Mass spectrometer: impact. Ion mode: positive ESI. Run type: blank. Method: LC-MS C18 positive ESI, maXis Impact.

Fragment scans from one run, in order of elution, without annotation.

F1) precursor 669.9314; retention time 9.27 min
#m/z  abundance
87.050  27
175.140  5
203.134  5
417.249  6
533.343  4
591.359  3
631.413  3
646.436  10
646.927  5
647.425  4
669.933  100

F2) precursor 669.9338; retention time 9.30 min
#m/z  abundance
87.049  27
117.097  4
200.126  6
203.133  5
341.200  4
399.238  5
591.368  4
646.437  4
646.931  7
669.935  100

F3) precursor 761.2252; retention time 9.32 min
#m/z  abundance
87.049  14
115.079  16
117.096  42
157.127  11
175.137  23
233.177  16
380.246  12
389.253  18
409.270  21
409.770  12
438.291  20
438.787  11
447.297  21
467.310  23
467.813  16
496.331  13
496.831  12
505.330  21
525.356  20
554.372  11
563.379  11
621.418  18
679.457  20
737.503  13
757.521  93
758.024  100
758.527  61
759.032  28

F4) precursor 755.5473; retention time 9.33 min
#m/z  abundance
99.086  18
108.088  24
115.080  16
117.094  100
157.126  21
175.136  83
176.141  25
197.113  18
233.179  61
291.218  19
313.194  16
380.251  18
389.253  25
409.272  25
438.289  29
438.798  25
447.291  42
448.295  22
496.334  31
496.823  21
505.337  33
554.874  18
563.383  19
564.386  18
583.401  24
621.417  30
679.467  33
737.510  26

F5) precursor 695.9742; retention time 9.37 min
#m/z  abundance
87.049  100
88.053  8
99.086  8
117.095  17
157.125  9
175.136  12
177.113  9
203.130  19
233.178  12
460.309  9
468.307  8
555.366  9
675.438  7
675.960  15
695.968  11

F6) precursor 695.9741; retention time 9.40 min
#m/z  abundance
87.049  100
88.052  24
115.081  15
117.095  37
145.088  18
157.125  18
175.136  26
200.127  16
203.131  38
261.175  16
359.207  22
417.240  13
438.282  14
467.305  13
475.325  12
525.353  12
526.345  17
675.458  34
675.946  25

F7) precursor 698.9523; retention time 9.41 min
#m/z  abundance
87.049  34
99.086  2
117.094  4
157.125  4
175.133  4
200.127  4
203.129  7
233.175  3
261.173  4
359.197  3
417.243  3
475.282  3
675.450  7
675.952  4
685.226  2
695.480  3
695.979  12
696.216  7
696.471  12
696.721  5
698.954  100

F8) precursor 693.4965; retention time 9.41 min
#m/z  abundance
87.049  100
99.083  8
108.089  9
115.079  11
117.095  36
133.090  9
157.123  10
175.136  14
200.124  11
203.131  22
233.178  15
261.175  16
373.248  9
417.258  21
475.281  12
675.453  11
691.458  23
691.733  9

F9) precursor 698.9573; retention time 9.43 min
#m/z  abundance
87.049  17
157.125  2
184.892  2
203.130  7
261.171  3
319.211  2
341.200  2
417.251  2
475.288  4
649.427  2
675.455  7
675.942  3
676.458  3
695.963  6
696.222  10
696.474  10
696.720  6
696.971  4
698.955  100

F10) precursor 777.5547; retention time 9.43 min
#m/z  abundance
99.086  53
115.079  33
117.096  100
157.125  38
175.137  66
215.149  44
233.177  65
375.243  31
389.255  36
402.268  32
409.270  63
431.285  52
438.289  31
447.295  32
460.305  48
467.315  45
489.320  42
491.322  35
496.333  37
496.822  27
505.335  50
518.347  53
545.367  28
547.366  30
583.390  24
607.406  40
679.473  26
737.502  42

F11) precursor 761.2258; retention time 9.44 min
#m/z  abundance
117.095  71
157.108  49
157.127  39
175.136  71
215.148  47
233.178  42
380.248  51
389.252  53
409.268  78
409.771  49
438.290  80
438.795  52
447.291  67
467.314  65
467.814  49
496.330  100
496.834  44
505.331  38
525.355  36
525.853  40
554.375  40
563.371  57
583.395  59
621.420  59
679.460  68
737.500  50
757.522  52
758.025  73

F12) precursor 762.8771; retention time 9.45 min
#m/z  abundance
108.090  42
115.078  35
117.096  100
157.126  60
175.136  71
186.128  31
215.149  28
233.179  48
380.249  55
389.253  41
409.268  61
438.293  82
438.794  36
447.296  72
467.313  77
496.332  56
496.833  47
505.335  53
525.356  35
525.856  31
554.375  34
563.378  50
583.402  33
621.422  60
679.461  56
680.465  31
737.504  80
738.500  30

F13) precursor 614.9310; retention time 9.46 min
#m/z  abundance
594.406  74
611.391  100
611.891  100
612.398  60
612.909  53

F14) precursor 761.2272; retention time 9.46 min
#m/z  abundance
99.086  33
115.080  32
117.096  76
157.107  45
157.125  38
175.137  70
186.128  34
233.177  46
313.202  33
380.248  44
389.252  47
409.268  73
438.289  100
438.794  34
447.292  73
467.310  71
467.814  37
496.331  70
496.832  50
505.336  76
525.350  60
525.854  45
554.373  54
563.382  50
621.420  61
679.459  64
737.505  69
758.027  41

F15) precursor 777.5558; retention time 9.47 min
#m/z  abundance
99.088  33
115.080  28
117.096  100
157.127  40
175.138  75
186.129  19
233.175  19
291.217  22
313.201  23
373.243  32
375.234  21
380.252  36
389.255  48
402.262  29
409.271  21
431.280  35
433.279  22
447.294  26
460.302  28
467.312  20
489.322  23
505.333  34
518.347  27
547.364  30
554.372  26
563.378  33
607.406  24
737.506  34

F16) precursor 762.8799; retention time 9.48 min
#m/z  abundance
87.048  34
99.085  49
108.090  58
117.096  100
157.107  33
157.126  43
175.137  87
186.127  48
233.176  48
380.248  42
389.254  72
409.269  79
409.770  38
438.292  61
438.793  39
447.292  93
467.314  65
467.814  48
496.331  84
496.838  38
505.335  60
525.353  57
554.374  53
563.380  62
583.393  34
621.422  62
679.457  60
737.504  70

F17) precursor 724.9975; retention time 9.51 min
#m/z  abundance
87.049  100
99.085  19
108.091  11
115.080  11
117.095  26
145.090  12
157.124  14
203.130  20
233.180  23
261.175  13
704.483  21
721.496  15
721.726  19
721.992  26

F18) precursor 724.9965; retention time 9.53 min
#m/z  abundance
81.035  9
87.049  100
88.053  8
99.085  7
117.093  18
145.091  13
157.125  10
173.100  6
175.136  13
203.132  16
233.179  10
261.170  8
359.199  6
417.246  6
467.311  8
704.475  11
704.968  10
705.473  7
721.492  10
721.738  6
721.976  11
722.494  6

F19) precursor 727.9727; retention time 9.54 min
#m/z  abundance
81.036  2
87.049  21
99.082  3
108.091  2
115.079  2
117.094  5
145.091  2
157.126  2
175.137  5
200.126  3
203.131  4
233.180  3
341.197  2
367.223  2
417.253  2
496.331  2
591.383  2
641.946  2
642.432  2
649.428  3
679.475  2
704.467  6
704.975  3
705.476  3
707.459  2
725.479  3
727.973  100

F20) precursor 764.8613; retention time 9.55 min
#m/z  abundance
99.086  7
117.095  19
175.136  15
186.126  15
233.176  11
380.250  16
389.253  19
409.271  19
409.772  12
438.290  26
438.792  10
447.294  15
467.311  27
467.811  12
496.331  22
496.837  12
505.336  15
525.353  13
554.375  14
554.874  11
563.376  12
583.394  10
612.412  8
621.422  14
679.459  20
737.502  17
738.509  8
764.862  100

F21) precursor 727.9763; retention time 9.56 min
#m/z  abundance
87.049  35
115.080  2
117.096  5
145.090  2
157.123  3
175.136  3
177.122  2
186.129  2
200.124  3
203.131  10
359.206  2
399.240  2
417.243  3
475.287  4
515.318  2
533.339  2
591.372  2
649.418  3
679.475  2
685.467  2
704.474  9
704.973  3
705.468  5
707.458  2
707.992  2
724.521  2
727.975  100

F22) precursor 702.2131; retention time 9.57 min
#m/z  abundance
73.054  9
117.094  11
175.135  10
223.066  48
224.064  8
225.045  12
281.055  12
285.014  31
297.084  11
299.062  43
300.062  10
301.063  9
355.072  100
356.073  24
357.063  13
359.029  46
359.066  8
360.025  14
371.104  28
372.106  16
373.093  8
429.090  16
430.089  10
698.453  12
698.955  48
699.459  39
699.949  9
700.462  10

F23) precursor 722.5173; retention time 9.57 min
#m/z  abundance
87.049  100
117.094  25
145.090  8
175.138  13
200.124  10
203.129  29
233.178  27
261.172  8
417.242  8
475.295  10
505.326  9
574.384  8
591.373  12
707.447  9
720.482  10
720.992  10

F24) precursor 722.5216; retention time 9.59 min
#m/z  abundance
87.050  100
99.084  12
115.080  9
117.094  22
157.123  16
175.139  18
203.130  21
233.181  7
261.174  13
417.246  12
496.331  11
547.366  7
555.378  7
704.975  10
720.482  7
720.980  20

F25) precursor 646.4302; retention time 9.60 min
#m/z  abundance
99.085  8
157.126  10
380.250  4
409.267  5
438.293  4
623.932  4
646.428  100

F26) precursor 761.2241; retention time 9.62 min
#m/z  abundance
99.084  31
117.095  95
157.108  31
157.126  34
175.137  68
186.127  50
233.176  35
331.208  30
380.250  67
389.255  50
409.267  75
409.769  47
438.289  98
438.790  49
447.294  78
467.310  100
467.813  55
496.332  66
496.833  54
505.336  70
525.353  70
525.855  39
554.371  46
563.376  64
583.392  34
621.416  57
679.455  58
737.503  63

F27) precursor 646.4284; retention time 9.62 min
#m/z  abundance
99.082  5
115.079  5
157.126  9
233.177  4
409.270  6
432.272  4
438.793  6
624.440  4
626.922  4
646.430  100

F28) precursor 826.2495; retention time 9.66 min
#m/z  abundance
99.084  34
117.094  100
157.127  26
165.105  29
175.138  66
215.146  25
233.175  55
252.169  25
313.196  30
342.219  29
380.253  26
388.243  24
389.252  36
417.263  37
438.286  24
447.291  26
467.312  29
475.308  25
496.327  39
521.332  27
533.350  44
563.371  34
622.418  24
649.439  35
679.460  51
695.449  32
737.500  40
753.499  27

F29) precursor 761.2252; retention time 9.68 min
#m/z  abundance
99.086  38
117.095  89
157.109  37
157.124  38
175.137  69
186.128  40
380.248  46
389.255  65
409.268  92
438.289  84
438.789  41
447.295  71
467.309  100
467.813  65
496.333  80
496.832  54
505.335  64
525.354  64
525.855  39
554.371  53
554.880  44
563.378  51
583.393  35
621.420  51
679.459  57
737.501  62
757.499  77
757.997  53

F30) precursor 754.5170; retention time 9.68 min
#m/z  abundance
87.049  100
99.085  22
108.092  18
115.078  18
117.094  41
157.108  13
157.127  22
175.137  41
186.127  12
203.131  26
215.163  10
233.177  29
341.194  12
389.252  19
409.269  14
409.772  13
438.288  21
438.790  11
447.292  26
467.310  25
496.328  32
496.829  10
505.338  22
525.356  13
563.378  20
679.459  21
733.489  14
737.498  14

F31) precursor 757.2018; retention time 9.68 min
#m/z  abundance
87.049  100
99.085  42
108.090  32
115.077  33
117.096  88
157.110  30
157.126  42
175.136  87
186.127  27
203.133  34
233.179  54
291.221  29
371.242  21
380.251  25
389.254  60
409.270  47
438.288  54
447.294  68
467.314  46
496.328  46
505.335  70
525.357  28
554.377  27
563.379  47
583.392  25
621.415  54
679.457  31
737.508  46

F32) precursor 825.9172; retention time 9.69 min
#m/z  abundance
87.049  30
99.086  28
115.080  46
117.096  100
157.126  63
175.136  76
186.128  33
215.147  34
233.178  56
347.205  27
388.250  26
389.252  28
446.285  28
447.292  33
463.291  24
467.314  35
475.308  37
482.821  26
496.332  27
504.330  26
525.347  27
533.348  49
563.379  30
620.413  24
637.414  24
695.453  24
737.507  37
795.546  32

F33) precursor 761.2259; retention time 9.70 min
#m/z  abundance
99.085  39
117.096  90
157.126  40
175.136  61
186.129  44
233.178  51
380.246  58
389.254  57
409.269  83
409.775  34
438.290  98
438.794  34
447.294  73
467.312  100
467.816  58
496.331  62
496.837  39
505.333  56
525.354  49
525.854  45
554.376  40
563.378  43
583.392  39
621.421  47
679.460  58
737.501  68
757.501  88
758.001  65

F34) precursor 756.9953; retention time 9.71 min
#m/z  abundance
87.049  20
99.085  10
115.080  9
117.095  22
137.110  9
157.107  7
157.125  12
175.136  17
186.128  7
200.125  6
215.149  8
233.180  13
291.219  7
380.247  7
389.253  11
409.270  11
438.294  9
447.292  14
467.310  13
496.335  9
505.338  16
525.352  12
563.377  11
621.420  12
679.463  14
680.471  8
737.501  13
756.999  100

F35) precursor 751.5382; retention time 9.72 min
#m/z  abundance
87.049  100
99.084  21
108.089  22
115.080  16
117.096  58
137.110  15
145.087  9
157.127  23
166.133  14
175.136  48
195.152  8
197.121  9
203.130  37
233.177  28
261.174  9
291.221  10
313.200  13
371.242  10
389.256  14
438.287  10
447.293  26
496.332  10
505.337  20
563.373  16
621.416  11
679.461  17
680.464  10
737.505  16

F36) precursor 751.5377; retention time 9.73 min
#m/z  abundance
87.049  100
99.086  22
108.092  18
115.082  12
117.095  57
137.110  8
145.090  14
157.104  9
157.127  18
175.136  30
186.128  8
200.127  8
203.129  13
233.178  20
255.159  9
313.206  8
389.251  13
438.288  9
447.296  19
467.313  8
505.334  16
525.355  10
563.374  13
621.417  13
622.416  9
679.466  17
733.487  12
737.512  11

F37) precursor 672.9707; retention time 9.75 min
#m/z  abundance
81.038  24
87.049  39
99.085  80
115.078  36
117.095  76
157.125  100
175.138  47
186.128  27
233.178  35
389.246  22
409.281  23
438.294  25
447.290  26
467.313  39
468.315  23
482.322  27
487.322  25
519.344  24
525.347  29
554.364  29
583.398  22
621.412  23
652.438  42
653.414  24
669.432  60
669.933  89
670.428  44
670.938  35

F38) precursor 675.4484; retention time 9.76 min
#m/z  abundance
89.064  5
115.079  5
117.095  8
133.089  6
157.127  15
158.129  4
177.120  5
233.179  5
351.235  6
380.245  5
389.252  6
395.249  5
438.289  7
438.792  5
467.308  10
487.324  5
496.330  8
505.330  4
525.352  6
526.361  5
554.868  4
583.394  7
583.903  8
621.424  5
652.446  4
673.460  7
673.708  16
675.451  100

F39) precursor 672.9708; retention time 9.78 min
#m/z  abundance
81.036  34
99.085  52
115.077  24
117.096  75
133.094  23
157.126  100
175.139  25
215.168  29
233.179  41
425.259  22
438.783  22
447.292  33
467.312  29
487.327  22
496.326  27
497.332  24
512.333  22
525.347  38
554.373  26
554.871  22
577.367  24
621.419  32
652.449  26
652.954  28
669.433  98
669.929  82
670.439  45
670.937  34

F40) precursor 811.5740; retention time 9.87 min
#m/z  abundance
99.084  36
115.080  34
117.095  100
157.128  40
172.112  24
175.136  65
186.131  33
233.176  39
313.200  24
395.254  25
419.262  24
438.293  45
447.299  37
453.295  27
460.313  26
467.313  52
477.308  24
482.313  58
489.322  26
505.338  40
511.337  49
540.358  24
540.867  26
569.385  44
598.405  27
679.452  25
737.508  25
795.564  37

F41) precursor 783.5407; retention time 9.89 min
#m/z  abundance
87.049  100
117.096  36
157.126  18
175.137  21
200.122  18
203.132  24
233.175  20
371.245  18
380.249  22
389.249  13
409.274  23
438.293  26
467.310  22
467.813  20
496.329  13
505.334  17
525.356  14
525.855  14
563.374  21
583.397  13
621.416  18
679.461  19
737.507  16
764.201  29
764.524  45
764.870  20
779.872  21
783.537  93

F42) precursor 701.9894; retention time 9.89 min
#m/z  abundance
99.085  27
115.081  37
117.097  20
133.090  25
157.125  77
158.969  17
175.134  21
226.958  18
371.244  16
381.240  16
484.732  14
489.812  15
496.333  14
504.753  16
681.965  16
685.465  16
685.731  16
698.448  74
698.959  100
699.475  97
699.725  49
699.977  52
700.224  23

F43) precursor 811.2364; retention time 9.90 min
#m/z  abundance
87.049  20
99.085  22
108.092  23
115.079  22
117.095  100
157.109  18
157.125  27
175.136  46
186.126  20
233.177  47
380.754  18
395.250  19
395.755  24
409.270  23
424.267  24
438.293  29
447.303  20
453.289  26
467.311  27
511.330  25
511.835  16
525.354  21
569.382  16
569.874  21
627.428  19
656.443  17
737.504  26
795.545  22

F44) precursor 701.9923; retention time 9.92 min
#m/z  abundance
99.085  32
117.097  45
157.126  83
158.134  16
166.131  17
175.138  22
177.123  18
226.955  17
233.176  27
429.278  20
562.874  17
681.469  29
685.705  16
698.458  90
698.957  100
699.227  32
699.396  16
699.472  97
699.727  60
699.974  99
700.473  40

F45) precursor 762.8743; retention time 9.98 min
#m/z  abundance
99.084  41
115.080  35
117.095  86
157.127  32
175.134  66
186.127  79
215.149  31
233.177  57
380.246  62
389.251  90
409.271  57
438.288  100
438.795  55
447.293  75
467.310  94
467.812  39
496.333  70
496.828  35
505.334  94
525.352  78
525.853  36
554.370  53
563.376  59
583.395  48
612.911  35
621.418  59
679.456  61
737.502  68

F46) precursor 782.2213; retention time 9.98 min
#m/z  abundance
87.049  98
108.091  34
117.095  88
157.110  37
157.121  41
175.134  56
233.177  40
301.055  29
355.073  33
356.077  45
357.068  43
358.066  54
389.251  43
409.269  41
438.292  53
447.295  44
467.307  58
496.335  50
505.336  41
525.350  33
554.371  30
612.415  34
621.424  48
737.497  56
764.520  39
779.203  100
779.534  66
779.867  34

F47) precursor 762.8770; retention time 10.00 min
#m/z  abundance
99.084  43
115.079  36
117.095  100
157.127  45
175.136  77
186.130  30
233.177  58
313.200  46
380.249  58
380.749  28
389.249  45
409.270  60
438.291  67
438.792  31
447.295  82
467.308  77
467.812  29
496.332  79
505.332  55
525.354  66
525.852  38
554.371  34
554.871  29
563.374  60
583.393  42
621.413  44
679.456  62
737.504  62

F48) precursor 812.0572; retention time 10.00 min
#m/z  abundance
87.049  100
99.086  26
117.095  34
157.124  24
175.135  39
186.127  11
203.129  24
215.164  12
229.148  11
233.177  29
389.254  12
402.262  12
409.265  13
424.266  18
438.288  14
447.288  13
467.311  19
496.326  18
511.335  16
511.839  12
525.353  12
540.349  13
569.380  13
621.416  14
651.426  14
737.502  14
767.518  15
795.539  14

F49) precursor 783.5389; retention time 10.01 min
#m/z  abundance
87.048  20
117.095  29
157.106  12
157.126  14
175.135  22
186.127  14
233.177  17
351.222  14
389.254  16
409.267  25
409.770  15
438.285  28
438.788  12
447.293  24
467.305  18
496.332  31
496.835  19
505.338  14
525.354  16
525.856  15
554.374  15
563.375  19
621.416  21
679.454  16
737.504  18
764.190  16
781.186  27
783.538  100

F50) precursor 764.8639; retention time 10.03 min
#m/z  abundance
117.094  14
157.107  9
157.124  8
175.136  16
186.127  15
233.178  9
351.225  10
380.246  12
389.250  13
409.268  22
438.289  23
438.788  9
447.298  18
467.310  24
467.815  9
496.334  23
496.832  10
505.336  12
525.352  17
554.372  8
554.876  12
563.379  16
583.393  10
621.412  9
641.433  8
679.458  14
737.504  21
764.862  100

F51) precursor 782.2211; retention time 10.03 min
#m/z  abundance
87.049  66
99.085  54
117.095  100
157.124  55
175.136  70
186.127  62
233.177  73
331.212  45
380.248  69
389.251  56
409.272  82
438.289  96
438.791  49
447.295  76
467.311  92
467.810  64
496.335  66
496.834  48
505.335  77
525.352  90
525.856  46
554.369  69
554.874  46
621.416  64
679.461  59
737.494  80
779.204  72
779.537  72
